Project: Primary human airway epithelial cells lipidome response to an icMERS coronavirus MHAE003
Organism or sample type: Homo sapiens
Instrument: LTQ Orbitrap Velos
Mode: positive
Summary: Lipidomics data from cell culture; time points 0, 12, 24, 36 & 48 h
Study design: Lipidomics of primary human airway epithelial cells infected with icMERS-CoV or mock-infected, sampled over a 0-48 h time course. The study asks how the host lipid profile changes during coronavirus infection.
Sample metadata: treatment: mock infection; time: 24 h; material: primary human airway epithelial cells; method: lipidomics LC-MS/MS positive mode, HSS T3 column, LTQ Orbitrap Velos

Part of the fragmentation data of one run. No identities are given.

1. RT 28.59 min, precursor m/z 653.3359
(653.336, 100); (171.138, 18); (227.200, 16); (597.273, 10); (228.204, 3); (367.203, 3); (172.141, 2); (447.169, 2); (199.169, 1); (337.193, 1); (311.141, 1); (353.187, 1); (621.311, 1); (281.130, 1); (255.077, 1); (385.215, 1); (594.428, 1); (391.107, 1)

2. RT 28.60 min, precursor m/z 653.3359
(597.455, 100); (594.687, 16); (635.639, 11); (228.237, 10); (447.404, 7); (595.708, 7); (621.495, 6); (582.057, 6); (367.330, 6); (541.416, 4); (598.341, 3); (593.866, 3); (172.211, 3); (199.230, 3); (385.399, 3); (634.643, 3); (255.270, 3); (353.418, 3)

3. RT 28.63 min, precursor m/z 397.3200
(341.386, 100); (380.435, 20); (342.097, 9); (271.327, 7); (285.314, 6); (297.252, 6); (239.265, 5); (151.185, 5); (340.418, 5); (309.370, 5); (215.237, 4); (149.173, 4); (313.392, 4); (185.176, 4); (197.216, 4); (109.141, 4)

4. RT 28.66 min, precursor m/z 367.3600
(349.427, 100); (331.407, 25); (151.172, 12); (123.134, 11); (165.208, 11); (109.138, 8); (125.155, 7); (137.121, 7); (311.355, 7); (191.225, 6); (207.252, 6); (179.204, 6); (265.309, 6); (205.238, 5); (223.243, 4); (149.109, 4); (348.398, 3); (181.191, 3)

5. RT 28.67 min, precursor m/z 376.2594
(293.297, 100); (359.442, 72); (302.337, 72); (348.430, 68); (110.006, 67); (320.375, 46); (334.313, 39); (292.331, 36); (236.277, 35); (235.276, 30); (331.402, 29); (291.320, 27); (318.392, 25); (347.101, 21); (208.255, 17); (110.863, 17); (316.273, 16); (156.169, 15)

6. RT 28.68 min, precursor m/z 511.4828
(493.598, 100); (455.460, 30); (385.405, 30); (451.506, 20); (453.519, 19); (479.570, 15); (475.530, 14); (492.685, 7); (467.566, 6); (476.476, 6); (503.001, 6); (199.246, 5); (450.489, 4); (399.420, 4); (477.771, 4); (469.554, 4); (413.213, 3); (283.326, 3)

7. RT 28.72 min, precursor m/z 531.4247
(419.300, 100); (531.425, 51); (140.107, 25); (265.177, 12); (377.302, 10); (404.276, 10)

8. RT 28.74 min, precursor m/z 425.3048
(369.351, 100); (341.360, 36); (407.490, 32); (325.378, 8); (367.411, 7); (313.248, 5); (141.160, 5); (285.256, 4); (219.256, 4); (217.186, 3); (370.212, 3); (389.441, 3); (257.282, 2)

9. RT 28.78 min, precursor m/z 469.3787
(356.419, 100); (451.547, 92); (413.214, 55); (409.430, 14); (424.515, 14); (423.487, 12); (170.151, 7); (421.660, 6); (395.383, 6); (343.301, 6); (155.183, 6); (233.284, 5); (231.219, 5); (379.322, 5); (366.417, 5); (410.494, 5); (408.494, 5); (414.096, 5)

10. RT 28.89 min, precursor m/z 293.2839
(293.282, 100); (123.117, 18); (109.101, 18); (167.143, 14); (97.101, 13); (125.096, 12); (275.273, 11); (191.179, 10); (95.086, 10); (97.065, 9); (149.132, 9); (137.132, 8); (121.101, 8); (111.117, 8); (107.086, 7); (151.148, 6); (135.117, 6); (139.112, 5)

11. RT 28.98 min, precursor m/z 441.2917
(385.229, 100); (441.292, 62)

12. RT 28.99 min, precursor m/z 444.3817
(388.211, 100); (300.326, 77); (426.430, 52); (109.101, 29); (296.331, 24); (387.208, 16); (332.148, 10); (386.363, 10); (356.352, 9); (370.367, 7); (331.147, 6); (384.383, 6); (426.335, 6); (318.203, 6); (188.128, 6); (311.296, 5); (212.236, 4); (325.312, 4)

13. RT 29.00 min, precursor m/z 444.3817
(388.347, 100); (387.342, 21); (427.420, 19); (318.297, 9); (223.243, 7); (389.087, 7); (409.449, 5); (398.418, 4); (385.856, 4); (301.042, 4); (188.158, 3); (224.255, 3); (428.250, 2)

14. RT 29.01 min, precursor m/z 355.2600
(299.293, 100); (269.273, 17); (271.315, 17); (281.292, 9); (253.302, 9); (273.287, 5); (313.358, 5); (285.324, 4); (338.356, 4); (243.256, 4); (103.136, 4); (299.973, 3); (215.207, 2); (175.134, 2); (255.273, 2); (161.139, 2)

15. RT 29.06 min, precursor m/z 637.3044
(637.305, 100); (581.242, 12); (393.086, 11); (525.181, 5); (184.073, 5); (337.024, 3); (449.147, 2); (147.117, 1); (469.117, 1); (577.485, 1); (140.143, 1); (413.055, 1); (189.164, 1)

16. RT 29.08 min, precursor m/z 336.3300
(192.032, 100); (152.190, 78); (164.204, 72); (280.340, 72); (208.245, 53); (209.226, 39); (222.276, 37); (147.180, 32); (224.281, 27); (210.215, 23); (223.149, 21); (227.031, 21)

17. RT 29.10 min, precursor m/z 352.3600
(226.287, 100); (198.254, 64); (335.388, 49); (184.206, 44); (111.137, 26); (156.203, 12); (125.167, 10); (292.367, 10); (109.144, 9); (267.308, 8); (128.049, 8); (297.273, 8); (208.256, 7); (166.203, 6); (289.131, 6); (151.182, 6)

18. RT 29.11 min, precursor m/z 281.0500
(207.196, 100); (95.091, 89); (109.111, 86); (151.149, 48); (223.234, 46); (179.207, 44); (125.010, 35); (69.074, 31); (141.186, 28); (205.144, 22); (211.227, 17); (99.115, 13); (169.156, 13); (142.162, 12); (196.016, 12); (217.276, 11)

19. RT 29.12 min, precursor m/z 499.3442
(441.291, 100); (385.228, 27); (499.338, 25); (443.235, 16); (163.112, 11); (387.178, 8); (149.060, 7); (123.116, 5); (481.362, 5); (341.175, 4); (307.166, 4); (324.655, 3); (260.858, 3); (321.783, 3); (105.940, 3); (149.098, 3); (422.970, 3); (495.871, 3)

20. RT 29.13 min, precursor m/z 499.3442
(481.570, 100); (441.487, 97); (443.406, 94); (482.522, 17); (454.553, 14); (439.480, 13); (440.838, 10); (387.467, 9); (425.489, 8); (463.542, 8); (271.290, 6); (464.526, 5); (418.691, 5); (217.225, 4); (313.345, 4); (257.299, 4); (415.444, 4); (457.532, 4)

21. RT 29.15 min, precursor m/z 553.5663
(535.549, 100); (497.668, 34); (536.584, 27); (495.606, 21); (479.527, 17); (493.587, 16); (508.614, 12); (441.491, 8); (517.535, 8); (496.501, 6); (545.251, 6); (518.675, 6); (521.642, 5); (507.773, 5); (255.138, 4); (423.482, 4); (383.272, 4); (478.699, 4)

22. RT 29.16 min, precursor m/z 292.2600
(292.261, 100); (123.117, 2); (109.101, 2); (95.086, 2); (140.143, 1); (151.148, 1); (193.170, 1); (235.218, 1); (137.132, 1); (274.252, 1); (153.129, 1); (124.120, 1); (152.151, 1); (274.196, 1); (169.084, 1)

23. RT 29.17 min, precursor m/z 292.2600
(235.270, 100); (137.180, 74); (194.244, 69); (207.231, 62); (264.269, 48); (149.893, 29); (190.246, 29); (110.975, 28); (235.891, 28); (250.299, 24); (260.842, 22); (139.135, 15)

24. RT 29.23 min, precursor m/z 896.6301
(199.216, 100); (879.719, 64); (487.481, 10); (459.509, 7); (199.954, 5); (531.582, 5); (503.556, 5); (878.113, 4); (837.816, 4); (359.410, 4); (271.339, 3); (697.762, 3); (243.252, 3); (681.652, 3); (809.853, 3); (711.886, 3); (653.601, 3); (784.968, 2)

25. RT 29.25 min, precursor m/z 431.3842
(244.190, 100); (228.259, 50); (413.460, 40); (173.223, 18); (227.246, 16); (163.165, 11); (209.180, 10); (403.390, 10); (375.320, 9); (181.169, 9); (198.224, 8); (193.244, 8); (226.236, 7); (320.998, 7); (343.117, 7); (175.182, 6); (211.251, 6); (191.244, 6)

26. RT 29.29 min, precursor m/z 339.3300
(303.372, 100); (283.214, 32); (322.386, 24); (109.114, 17); (123.156, 16); (111.153, 16); (165.201, 15); (125.155, 13); (311.376, 12); (177.199, 11); (205.221, 11); (151.189, 10); (181.164, 9); (277.313, 6); (213.262, 6); (113.096, 6); (195.252, 6); (297.255, 6)

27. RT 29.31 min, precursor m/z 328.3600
(216.195, 100); (213.020, 65); (312.270, 50); (291.933, 32); (191.232, 30); (175.218, 30); (283.207, 29); (270.334, 29); (119.112, 27); (123.918, 25); (304.904, 24); (109.136, 22)

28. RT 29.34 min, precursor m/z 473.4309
(417.350, 100); (455.479, 64); (456.466, 17); (415.484, 8); (418.433, 6); (445.460, 5); (347.368, 5); (237.268, 5); (427.526, 4); (437.444, 4); (228.222, 4); (428.439, 4); (410.504, 4); (163.203, 3); (431.390, 3); (438.504, 3); (357.376, 3); (315.334, 3)

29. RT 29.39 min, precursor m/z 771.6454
(753.804, 100); (659.672, 77); (711.762, 47); (754.600, 43); (697.827, 41); (714.005, 33); (736.534, 32); (686.645, 31); (685.546, 29); (726.799, 28); (630.810, 28); (712.668, 20); (673.773, 19); (715.351, 19); (313.390, 17); (637.601, 17); (650.438, 16); (677.552, 16)

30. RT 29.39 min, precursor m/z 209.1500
(81.060, 100); (109.111, 79); (125.051, 64); (111.138, 64); (166.164, 63); (167.094, 62); (147.179, 57); (181.232, 52); (131.139, 48); (133.161, 46); (97.126, 31); (139.032, 31); (150.901, 30); (121.164, 22); (135.167, 21); (141.163, 19); (180.155, 18); (137.157, 16)

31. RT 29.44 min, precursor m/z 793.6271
(775.772, 100); (733.772, 47); (608.860, 39); (681.667, 30); (719.652, 23); (695.980, 20); (708.693, 19); (776.719, 18); (761.836, 18); (749.914, 17); (735.969, 15); (677.598, 15); (707.839, 13); (459.419, 12); (758.857, 11); (565.668, 11); (748.040, 11); (621.683, 10)

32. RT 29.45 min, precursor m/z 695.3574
(677.726, 100); (311.385, 75); (639.562, 50); (597.656, 45); (635.727, 39); (678.660, 34); (676.724, 28); (312.387, 18); (638.738, 15); (634.605, 15); (636.770, 14); (607.609, 14); (637.718, 14); (659.657, 12); (621.688, 12); (619.637, 9); (663.708, 8); (563.640, 7)

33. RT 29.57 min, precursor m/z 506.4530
(394.433, 100); (393.460, 69); (281.293, 21); (282.328, 20); (395.087, 7); (352.428, 4); (488.575, 4)

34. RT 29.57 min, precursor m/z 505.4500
(505.446, 100); (393.321, 59); (281.196, 54); (351.323, 22); (140.107, 8); (239.198, 8); (433.401, 4); (127.073, 3); (490.423, 2); (266.173, 2); (138.128, 2); (434.360, 2); (321.276, 2)

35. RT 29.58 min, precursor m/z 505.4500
(393.466, 100); (281.301, 25); (487.587, 5); (394.343, 4); (281.970, 3)

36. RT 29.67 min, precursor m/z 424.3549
(424.353, 100); (377.353, 68); (140.143, 10); (361.358, 4)

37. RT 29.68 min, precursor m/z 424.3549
(378.454, 100); (405.672, 89); (368.434, 58); (379.441, 28); (394.682, 20); (141.168, 16); (376.423, 8); (391.706, 8); (280.310, 8); (389.427, 7); (415.884, 7)

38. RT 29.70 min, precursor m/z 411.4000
(156.191, 100); (217.188, 89); (138.141, 79); (355.382, 73); (123.099, 25); (287.304, 17); (368.678, 15); (370.392, 13); (367.449, 12); (297.715, 11); (285.319, 10); (109.126, 9); (310.385, 8)

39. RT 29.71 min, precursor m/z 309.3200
(123.130, 100); (137.123, 76); (165.212, 71); (97.133, 68); (263.331, 51); (125.152, 50); (179.216, 45); (292.304, 40); (81.118, 27); (141.143, 25); (253.320, 21); (189.221, 16); (127.091, 13); (167.146, 11); (133.161, 10); (161.188, 9); (264.298, 9); (217.263, 6)

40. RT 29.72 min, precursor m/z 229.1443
(167.190, 100); (154.129, 59); (187.103, 40); (211.105, 38); (194.178, 18); (167.949, 12); (138.848, 11); (124.974, 11); (84.095, 9)

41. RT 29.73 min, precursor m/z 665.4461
(647.577, 100); (315.227, 77); (184.073, 47); (605.515, 47); (497.271, 32); (553.336, 25); (496.269, 24); (533.454, 22); (591.495, 20); (535.447, 18); (475.410, 15); (534.439, 13); (552.331, 12); (609.405, 12); (646.575, 8); (140.144, 8); (495.257, 7); (493.405, 7)

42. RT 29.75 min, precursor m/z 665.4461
(646.802, 100); (647.815, 57); (609.556, 26); (605.683, 18); (608.629, 15); (607.650, 9); (552.673, 7); (604.705, 7); (553.537, 7); (648.613, 7); (534.652, 6); (591.679, 5); (533.716, 4); (395.429, 4); (602.621, 4); (653.809, 3); (606.867, 3); (620.673, 3)

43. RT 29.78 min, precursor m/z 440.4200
(423.467, 100); (384.354, 39); (383.471, 14); (425.472, 11); (355.201, 10); (424.175, 8); (411.681, 6); (327.402, 5); (381.668, 4); (328.291, 4); (282.349, 4); (387.109, 4); (376.820, 4); (240.272, 3); (171.200, 3); (368.362, 3); (299.346, 3)

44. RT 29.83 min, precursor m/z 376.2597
(250.279, 100); (293.284, 6); (110.133, 4); (359.384, 3)

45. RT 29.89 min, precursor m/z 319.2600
(165.157, 100); (151.190, 31); (203.254, 20); (193.142, 15); (179.223, 15); (189.178, 11); (302.275, 10); (263.316, 7); (137.102, 6); (99.119, 6); (259.243, 4); (147.056, 3); (218.131, 2)

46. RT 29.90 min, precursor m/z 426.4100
(378.356, 100); (379.358, 37); (370.246, 22); (169.134, 10); (159.149, 9); (314.183, 9); (188.091, 8); (408.404, 7); (170.137, 5); (366.374, 5); (377.352, 5); (135.080, 4); (362.362, 4); (100.112, 4); (369.241, 4); (149.060, 3); (140.143, 3); (313.179, 3)

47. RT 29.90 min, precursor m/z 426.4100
(370.351, 100); (408.493, 28); (369.395, 21); (409.450, 11); (195.175, 8); (196.211, 6); (366.388, 5); (304.336, 5); (314.288, 4); (371.220, 3); (300.366, 3); (407.497, 3); (169.165, 3); (303.304, 2); (313.368, 2); (352.421, 2)

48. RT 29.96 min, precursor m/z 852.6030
(199.245, 100); (835.794, 53); (834.738, 15); (487.584, 7); (199.936, 7); (459.473, 6); (531.604, 5); (793.866, 3); (331.378, 3); (503.560, 3); (740.866, 3); (767.541, 2); (287.361, 2); (818.805, 2)

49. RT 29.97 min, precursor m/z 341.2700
(323.394, 100); (305.364, 14); (285.290, 14); (324.359, 13); (229.249, 7); (299.347, 5); (312.920, 4); (249.241, 4); (266.742, 3); (135.138, 3); (153.193, 3)

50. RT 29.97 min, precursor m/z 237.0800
(195.036, 100); (116.968, 52); (237.083, 14); (134.979, 8); (152.989, 2)

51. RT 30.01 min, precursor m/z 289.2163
(271.338, 100); (233.140, 58); (135.110, 40); (205.262, 35); (137.161, 14); (123.051, 12); (200.908, 12); (229.273, 10); (215.271, 9); (189.218, 9); (260.105, 8); (192.150, 5); (205.871, 4); (164.140, 4); (249.157, 3)

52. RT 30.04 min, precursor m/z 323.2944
(109.101, 100); (123.117, 92); (323.290, 76); (95.086, 74); (137.132, 55); (151.148, 54); (305.284, 44); (97.101, 37); (155.106, 31); (165.164, 26); (111.117, 25); (113.060, 24); (179.143, 21); (183.138, 20); (151.112, 19); (169.122, 18); (197.153, 18); (127.075, 18)

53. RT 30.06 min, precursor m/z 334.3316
(299.370, 100); (278.318, 84); (208.201, 31); (210.257, 29); (252.283, 28); (170.214, 28); (198.253, 19); (167.194, 15); (124.100, 15); (161.167, 13); (289.145, 13); (291.788, 13); (233.263, 12); (149.188, 12); (187.197, 11); (274.297, 10); (206.101, 10)

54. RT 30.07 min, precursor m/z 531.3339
(475.261, 100); (309.161, 17); (418.292, 12); (446.360, 11); (441.255, 10); (419.198, 7); (377.303, 6); (443.235, 5); (401.187, 4); (419.297, 4); (345.125, 3); (457.251, 2)

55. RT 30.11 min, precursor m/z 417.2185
(361.244, 100); (399.439, 14); (363.292, 13); (375.256, 9); (319.164, 6); (361.984, 6); (305.204, 5); (398.482, 4); (360.384, 3)

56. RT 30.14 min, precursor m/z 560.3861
(542.647, 100); (473.359, 89); (541.641, 74); (543.494, 55); (504.401, 16); (515.530, 16); (500.510, 16); (448.507, 15); (502.584, 15); (499.242, 13); (503.510, 12); (524.598, 11); (417.432, 11); (419.469, 9); (496.865, 9); (322.371, 8); (486.566, 7); (525.644, 7)

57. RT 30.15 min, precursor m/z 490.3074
(472.457, 100); (473.443, 15); (427.497, 15); (434.369, 15); (393.472, 7); (416.404, 7); (433.521, 5); (377.450, 4); (426.827, 3); (430.209, 3); (455.545, 2); (445.523, 2); (454.791, 2); (399.448, 2)

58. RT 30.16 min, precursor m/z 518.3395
(417.219, 100); (473.282, 61); (361.156, 14)

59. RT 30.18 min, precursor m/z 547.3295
(529.585, 100); (528.638, 26); (530.544, 24); (487.555, 23); (489.595, 20); (491.420, 18); (292.348, 14); (490.445, 14); (473.430, 14); (511.664, 10); (488.551, 8); (501.539, 8); (474.467, 8); (503.666, 7); (515.619, 6); (459.504, 6); (485.658, 5); (538.479, 5)

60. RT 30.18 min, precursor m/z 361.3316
(305.094, 100); (263.047, 51); (101.060, 14); (251.047, 12); (307.109, 11); (137.081, 9); (119.070, 8); (319.109, 8); (97.101, 3); (111.117, 2)
